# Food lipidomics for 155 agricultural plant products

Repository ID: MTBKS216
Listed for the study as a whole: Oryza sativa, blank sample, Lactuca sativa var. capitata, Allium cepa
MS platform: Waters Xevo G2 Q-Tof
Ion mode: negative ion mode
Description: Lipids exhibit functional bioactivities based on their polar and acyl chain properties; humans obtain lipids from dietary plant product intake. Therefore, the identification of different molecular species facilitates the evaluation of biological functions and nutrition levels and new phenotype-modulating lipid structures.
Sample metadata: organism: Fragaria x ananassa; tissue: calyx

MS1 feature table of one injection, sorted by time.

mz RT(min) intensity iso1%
324.710 0.06 1.9e2 -
148.051 0.06 1.0e2 -
133.015 0.07 2.0e2 -
141.869 0.07 1.8e2 -
195.814 0.08 5.1e2 -
109.043 0.08 3.5e2 -
261.887 0.08 3.4e2 -
107.021 0.08 4.4e2 -
179.840 0.08 1.2e2 -
210.949 0.09 5.0e2 -
322.717 0.09 2.5e2 -
125.877 0.09 1.5e2 -
195.812 0.10 3.8e2 -
261.893 0.10 1.9e2 -
169.877 0.10 1.0e2 -
318.716 0.10 1.5e2 -
320.716 0.11 3.3e2 -
162.838 0.11 2.9e2 -
223.841 0.11 2.6e2 -
197.804 0.11 3.8e2 -
255.824 0.11 3.2e2 -
206.974 0.11 1.4e2 -
197.809 0.11 5.6e2 -
133.041 0.11 1.3e2 -
199.808 0.12 2.2e2 -
189.857 0.13 1.7e2 -
167.876 0.13 1.3e2 -
106.040 0.14 2.1e2 -
191.017 0.14 2.8e2 -
259.816 0.14 2.9e2 -
320.722 0.14 2.4e2 -
137.009 0.14 1.8e2 -
263.886 0.15 3.4e2 -
299.005 0.15 1.2e2 -
195.809 0.16 3.9e2 -
320.716 0.16 3.0e2 -
257.818 0.16 2.0e2 -
305.934 0.16 1.8e2 -
109.042 0.16 5.6e2 -
125.873 0.16 2.6e2 -
168.890 0.17 2.1e2 -
162.840 0.18 2.8e2 -
339.913 0.18 1.1e2 -
195.814 0.19 5.5e2 -
119.025 0.19 1.3e2 -
197.807 0.19 4.1e2 -
322.715 0.19 2.8e2 -
110.044 0.19 1.5e2 -
263.889 0.20 2.1e2 -
182.953 0.20 1.4e2 -
303.939 0.20 1.6e2 -
210.947 0.21 3.7e2 -
856.700 0.24 6.1e2 -
848.195 0.24 4.9e2 -
479.082 0.27 6.2e2 -
610.111 0.30 3.6e2 -
488.341 0.41 4.2e2 -
735.416 0.41 3.8e2 -
144.883 0.41 3.7e2 -
605.402 0.44 5.8e2 -
605.412 0.45 5.0e2 -
485.317 0.45 3.4e2 -
437.241 0.46 3.9e2 -
577.292 0.48 6.1e2 -
291.014 0.48 3.4e2 -
483.249 0.48 1.7e2 -
577.145 0.49 4.8e2 -
463.048 0.49 3.6e2 -
332.989 0.50 3.3e2 -
137.011 0.50 3.3e2 -
1153.745 0.50 3.1e2 -
316.997 0.53 4.5e2 -
158.977 0.53 3.7e2 -
783.423 0.53 2.6e2 -
320.713 0.53 1.9e2 -
344.986 0.54 5.3e2 -
1007.657 0.54 4.3e2 -
539.316 0.54 3.3e2 -
575.116 0.55 4.2e2 -
617.370 0.55 1.8e2 -
148.050 0.55 1.4e2 -
111.010 0.56 2.2e2 -
115.005 0.57 5.7e2 -
1005.670 0.57 1.7e2 -
359.003 0.58 3.0e2 -
713.400 0.58 1.8e2 -
1008.703 0.58 1.8e2 -
677.383 0.59 4.2e2 -
299.019 0.59 3.2e2 -
679.397 0.61 6.1e2 -
577.133 0.61 3.5e2 -
142.883 0.61 1.2e2 -
144.880 0.61 5.2e2 -
435.220 0.61 1.7e2 -
446.241 0.62 2.9e2 -
135.022 0.62 1.4e2 -
519.334 0.65 5.5e2 -
863.189 0.65 2.1e2 -
299.989 0.65 1.5e2 -
433.040 0.66 2.5e2 -
